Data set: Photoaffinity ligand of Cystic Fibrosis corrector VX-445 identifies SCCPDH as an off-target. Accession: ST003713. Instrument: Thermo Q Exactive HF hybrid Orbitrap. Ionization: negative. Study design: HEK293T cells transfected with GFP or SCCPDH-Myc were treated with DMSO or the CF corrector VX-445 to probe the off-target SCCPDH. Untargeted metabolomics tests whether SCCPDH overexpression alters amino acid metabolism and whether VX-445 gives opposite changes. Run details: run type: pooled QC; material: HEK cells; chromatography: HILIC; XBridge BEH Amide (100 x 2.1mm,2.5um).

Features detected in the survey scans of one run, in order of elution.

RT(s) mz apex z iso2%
162 547.021 3.0e4 - -
162 146.923 2.7e4 - -
162 463.022 4.0e4 - -
162 255.026 3.1e4 - -
162 384.994 2.7e4 - -
162 403.001 2.6e4 - -
162 511.021 2.6e4 - -
162 579.028 2.5e4 - -
162 541.031 2.5e4 - -
162 507.028 2.4e4 - -
162 326.988 2.4e4 - -
162 440.998 3.1e4 - -
162 380.999 2.9e4 - -
163 334.997 3.1e4 - -
163 501.036 2.8e4 - -
163 406.996 2.5e4 - -
163 833.520 3.2e4 - -
163 529.013 2.5e4 - -
164 344.994 3.1e4 - -
164 256.985 3.0e4 - -
164 417.017 3.0e4 - -
164 828.564 2.7e4 - -
164 445.012 2.6e4 - -
164 303.007 3.0e4 - -
164 223.008 2.7e4 - -
164 268.985 2.6e4 - -
164 224.995 2.5e4 - -
164 283.001 3.6e4 - -
164 255.006 3.1e4 - -
164 807.504 2.9e4 - -
164 208.984 2.9e4 - -
164 180.812 2.5e4 - -
164 106.040 5.9e4 - -
164 385.010 3.6e4 - -
164 230.988 2.7e4 - -
164 583.039 2.4e4 - -
165 533.005 2.7e4 - -
165 331.002 2.5e4 - -
165 187.048 4.7e4 - -
165 206.789 4.5e4 - -
165 529.030 3.1e4 - -
165 178.815 8.3e4 - -
165 513.019 2.8e4 - -
166 204.791 4.4e4 - -
166 208.786 3.5e4 - -
166 435.008 3.0e4 - -
166 439.002 2.9e4 - -
166 418.996 2.8e4 - -
166 88.040 2.5e5 - -
166 835.536 1.3e5 1 15
166 367.003 4.0e4 - -
166 250.995 3.4e4 - -
166 180.812 2.5e4 - -
166 467.014 2.5e4 - -
166 595.023 2.6e4 - -
167 212.998 2.5e4 - -
167 285.017 2.5e4 - -
167 865.573 2.4e4 - -
167 286.996 3.7e4 - -
167 176.817 5.5e4 - -
167 242.064 4.2e4 - -
167 481.012 3.1e4 - -
167 500.999 2.6e4 - -
167 445.031 2.5e4 - -
167 466.997 2.5e4 - -
168 190.060 4.8e4 - -
168 519.026 2.5e4 - -
168 395.014 2.5e4 - -
168 285.000 3.3e4 - -
168 267.010 2.9e4 - -
168 545.025 2.8e4 - -
168 221.004 2.7e4 - -
168 413.025 3.1e4 - -
169 863.568 1.2e5 1 -
169 136.862 3.2e4 - -
169 281.005 2.4e4 - -
169 299.016 2.9e4 - -
170 188.061 1.4e5 1 -
170 218.988 3.6e4 - -
170 140.985 4.5e4 - -
171 337.008 4.9e4 - -
172 228.966 8.9e4 - -
172 132.867 1.6e5 - -
173 160.841 2.0e5 - -
173 135.050 3.3e4 - -
173 282.953 3.3e4 - -
173 162.838 1.9e5 - -
173 116.928 8.9e4 - -
173 141.867 2.5e4 - -
174 178.920 6.6e4 - -
174 187.860 6.0e4 - -
174 189.857 4.3e4 - -
174 313.052 3.5e4 - -
175 162.838 1.9e5 - -
175 162.838 1.9e5 - -
177 224.079 2.5e4 - -
178 164.835 6.8e4 - -
178 155.045 4.6e4 - -
178 301.047 3.2e4 - -
179 189.033 1.7e5 - -
179 106.040 1.1e5 - -
179 162.022 6.3e4 - -
181 106.040 1.4e5 - -
181 265.083 9.0e4 1 -
181 135.030 8.2e4 - -
182 162.838 2.0e5 - -
182 106.040 1.7e5 - -
182 160.061 1.5e5 - -
183 146.965 2.5e4 - -
185 132.867 1.6e5 - -
186 192.033 2.8e4 - -
186 147.029 2.4e4 - -
187 306.058 6.9e4 - -
188 146.982 4.3e4 - -
189 334.097 3.1e4 - -
189 289.068 4.4e4 - -
189 279.039 1.6e5 - -
190 333.094 2.2e5 - -
190 281.036 5.0e4 - -
190 243.062 1.7e5 - -
190 157.011 9.5e4 - -
191 357.055 4.2e4 - -
192 174.001 4.4e4 - -
193 106.041 1.7e5 - -
193 162.041 5.1e4 - -
195 313.098 4.6e4 - -
196 331.078 8.1e4 - -
196 380.082 2.7e4 - -
197 175.024 3.6e4 - -
197 199.022 1.4e5 - -
197 106.041 1.1e5 - -
198 304.063 5.2e4 - -
198 329.085 5.1e4 - -
199 302.066 1.7e5 - -
199 106.040 4.4e4 - -
199 171.946 4.4e4 - -
199 88.012 5.0e4 - -
199 144.967 2.7e4 - -
199 230.959 3.6e4 - -
199 201.088 3.5e4 - -
200 354.106 1.5e5 - -
200 154.995 3.8e4 - -
201 197.006 1.1e5 1 -
202 151.025 1.7e5 - -
202 200.986 3.4e4 - -
203 371.086 2.9e4 - -
204 261.088 2.2e5 1 -
207 106.041 6.7e4 - -
209 106.040 7.7e4 - -
212 75.009 6.9e4 - -
213 106.040 7.4e4 - -
214 157.036 2.1e5 1 -
215 106.040 1.4e5 - -
215 170.978 2.7e4 - -
216 106.040 1.2e5 - -
218 146.982 3.7e4 - -
220 173.045 7.5e4 - -
221 146.965 3.7e4 - -
223 106.041 1.1e5 - -
227 307.112 4.9e4 - -
230 116.034 3.6e4 - -
231 201.038 2.0e5 1 -
231 157.011 1.6e5 - -
231 347.121 2.8e4 - -
232 224.999 3.9e4 - -
232 180.973 2.9e4 - -
232 214.993 2.9e4 - -
232 174.001 1.1e5 - -
232 257.089 2.5e4 - -
232 194.103 1.5e5 - -
233 192.928 3.3e4 - -
233 186.922 2.5e4 - -
234 190.928 1.3e5 - -
234 248.960 2.5e4 - -
234 365.024 2.7e4 - -
234 94.981 9.4e4 - -
234 230.989 2.5e4 - -
235 170.987 6.8e4 - -
235 175.024 3.0e4 - -
235 233.004 3.1e4 - -
235 146.938 7.9e4 - -
235 191.013 3.0e4 - -
235 91.029 2.5e4 - -
236 215.023 1.4e5 - -
236 136.861 2.5e4 - -
237 223.020 3.7e4 - -
237 134.864 1.7e5 - -
237 134.046 1.5e5 - -
237 208.072 6.8e4 - -
237 144.029 2.9e4 - -
237 451.039 2.7e4 - -
237 140.985 2.6e4 - -
238 92.996 1.3e5 - -
238 134.865 1.0e5 - -
238 94.995 9.6e4 - -
238 267.010 2.6e4 - -
238 133.050 2.5e4 - -
238 167.055 1.2e5 - -
238 144.991 8.3e4 - -
238 273.017 6.3e4 - -
239 106.040 6.7e4 - -
239 83.025 2.8e4 - -
239 152.996 5.1e4 - -
239 98.907 2.8e4 - -
239 330.117 2.7e4 - -
239 146.987 4.8e4 - -
239 162.998 4.0e4 - -
239 323.013 6.7e4 - -
239 187.941 5.5e4 - -
239 73.029 4.3e4 - -
240 139.984 1.8e5 - -
240 144.102 6.2e4 - -
240 235.926 4.7e4 - -
240 159.007 3.3e4 - -
240 231.931 2.0e5 - -
240 209.004 6.0e4 - -
240 107.025 5.0e4 - -
240 127.000 4.5e4 - -
240 128.996 3.9e4 - -
240 162.982 3.5e4 - -
240 254.990 2.9e4 - -
240 206.988 2.5e4 - -
240 271.001 2.4e4 - -
240 136.862 9.0e4 - -
240 241.010 8.0e4 - -
240 144.041 6.3e4 - -
240 176.997 5.8e4 - -
240 219.068 5.7e4 - -
240 262.130 4.7e4 - -
240 337.029 4.0e4 - -
240 145.050 3.9e4 - -
240 269.005 3.3e4 - -
240 187.047 3.1e4 - -
240 255.026 3.0e4 - -
240 419.032 3.0e4 - -
240 174.998 2.8e4 - -
240 182.987 2.7e4 - -
240 102.948 2.5e4 - -
240 197.003 2.4e4 - -
240 188.092 4.0e4 - -
240 102.056 3.5e4 - -
240 258.059 3.0e4 - -
240 212.998 3.0e4 - -
240 231.023 2.4e4 - -
241 135.006 2.6e4 - -
241 213.148 2.0e5 - -
241 214.033 5.3e4 - -
241 305.023 4.4e4 - -
241 146.923 2.9e4 - -
242 236.999 3.2e4 - -
242 94.995 8.3e4 - -
243 160.841 6.3e4 - -
243 116.995 3.9e4 - -
243 202.993 2.7e4 - -
244 162.838 6.0e4 - -
244 369.035 2.7e4 - -
245 146.965 6.0e4 - -
246 165.076 3.9e4 - -
247 407.037 5.4e4 - -
249 106.040 4.3e4 - -
249 361.093 4.3e4 - -
249 383.075 3.4e4 - -
250 416.992 3.2e4 - -
250 334.057 1.1e5 - -
250 189.040 7.0e4 - -
250 385.055 4.1e4 - -
251 544.134 8.2e4 1 -
251 339.049 2.1e5 1 -
251 633.101 5.3e4 1 -
251 271.055 2.5e4 - -
251 837.183 3.3e4 - -
252 106.040 4.6e4 - -
252 539.143 2.8e4 - -
252 139.019 8.8e4 - -
252 565.113 1.7e5 1 -
252 815.202 4.0e4 1 -
252 542.134 3.2e4 - -
252 859.165 2.6e4 - -
253 432.130 4.5e4 - -
254 162.838 9.0e4 - -
254 160.061 1.9e5 1 -
255 187.860 5.2e4 - -
255 189.858 3.8e4 - -
255 623.072 3.4e4 1 26
255 329.020 8.5e4 1 33
255 601.090 5.4e4 1 -
255 315.833 3.3e4 - -
255 193.815 2.2e5 - -
255 125.872 7.2e4 - -
256 196.811 1.0e5 - -
256 153.868 4.0e4 - -
256 92.928 2.5e5 - -
256 271.068 2.6e4 - -
257 198.808 2.1e5 1 -
257 213.889 7.6e4 - -
257 215.886 4.3e4 - -
257 364.997 3.3e4 - -
257 579.108 2.4e5 1 35
257 127.869 1.7e5 - -
257 179.840 1.5e5 - -
257 181.837 1.4e5 - -
257 183.834 4.4e4 - -
257 161.849 3.8e4 - -
257 129.866 2.6e4 - -
257 209.833 1.0e5 - -
257 168.077 4.6e4 - -
257 215.868 4.1e4 - -
257 197.038 3.8e4 - -
257 163.846 3.3e4 - -
257 149.045 2.9e4 - -
257 116.003 1.1e5 - -
257 102.019 2.8e4 - -
257 203.844 2.8e4 - -
257 162.834 2.7e4 - -
257 217.865 2.7e4 - -
257 268.077 2.6e4 - -
258 118.000 6.8e4 - -
258 305.047 2.9e4 - -
258 139.019 1.4e5 - -
258 299.866 3.7e4 - -
258 270.065 2.2e5 - -
258 132.867 2.1e5 - -
258 303.050 8.4e4 - -
258 306.041 8.4e4 - -
258 280.070 2.5e4 - -
259 267.073 1.9e5 - -
259 196.811 1.5e5 - -
259 297.869 3.4e4 - -
259 199.035 3.4e4 - -
259 297.065 2.8e4 - -
259 208.984 2.4e4 - -
260 172.842 7.0e4 - -
260 201.040 4.6e4 - -
260 349.013 4.9e4 - -
260 162.834 4.9e4 - -
260 387.079 4.6e4 - -
260 132.945 1.0e5 - -
260 213.871 3.0e4 - -
260 384.994 2.8e4 - -
260 174.839 6.9e4 - -
260 299.819 2.4e4 - -
261 351.102 1.2e5 1 -
261 167.836 4.4e4 - -
261 331.022 4.2e4 - -
261 297.823 3.4e4 - -
261 134.865 1.4e5 - -
261 308.115 1.2e5 - -
261 226.048 5.0e4 - -
261 136.861 4.0e4 - -
261 431.016 3.5e4 - -
261 217.012 2.5e4 - -
261 445.031 2.4e4 - -
261 136.862 1.1e5 - -
261 399.009 3.9e4 - -
261 165.836 7.0e4 - -
261 285.000 6.6e4 - -
261 417.000 3.3e4 - -
262 229.134 7.3e4 1 -
262 168.835 6.0e4 - -
262 367.003 4.2e4 - -
262 123.901 3.2e4 - -
262 212.927 2.9e4 - -
262 209.934 2.9e4 - -
262 268.901 2.8e4 - -
262 265.851 2.8e4 - -
262 102.056 6.8e4 - -
262 309.108 3.7e4 - -
262 180.989 3.1e4 - -
262 413.025 3.1e4 - -
262 848.016 3.0e4 - -
262 495.029 2.4e4 - -
263 172.957 6.3e4 - -
263 154.947 3.7e4 - -
263 381.019 3.5e4 - -
263 210.931 7.8e4 - -
263 323.107 4.1e4 - -
263 128.034 3.2e4 - -
263 288.908 3.2e4 - -
263 217.083 3.1e4 - -
263 333.799 3.0e4 - -
263 185.006 2.9e4 - -
263 232.924 3.1e4 - -
263 281.025 2.6e4 - -
264 160.844 1.2e5 - -
264 100.933 5.2e4 - -
264 174.953 4.6e4 - -
264 213.879 3.2e4 - -
264 142.972 2.8e4 - -
264 194.905 2.5e4 - -
264 170.833 8.1e4 - -
264 160.837 5.3e4 - -
264 162.835 5.3e4 - -
264 135.894 3.7e4 - -
264 317.006 5.1e4 - -
264 150.041 4.8e4 - -
264 140.975 2.6e4 - -
264 283.817 2.4e4 - -
264 379.003 2.4e4 - -
265 221.842 1.5e5 - -
265 286.912 6.2e4 - -
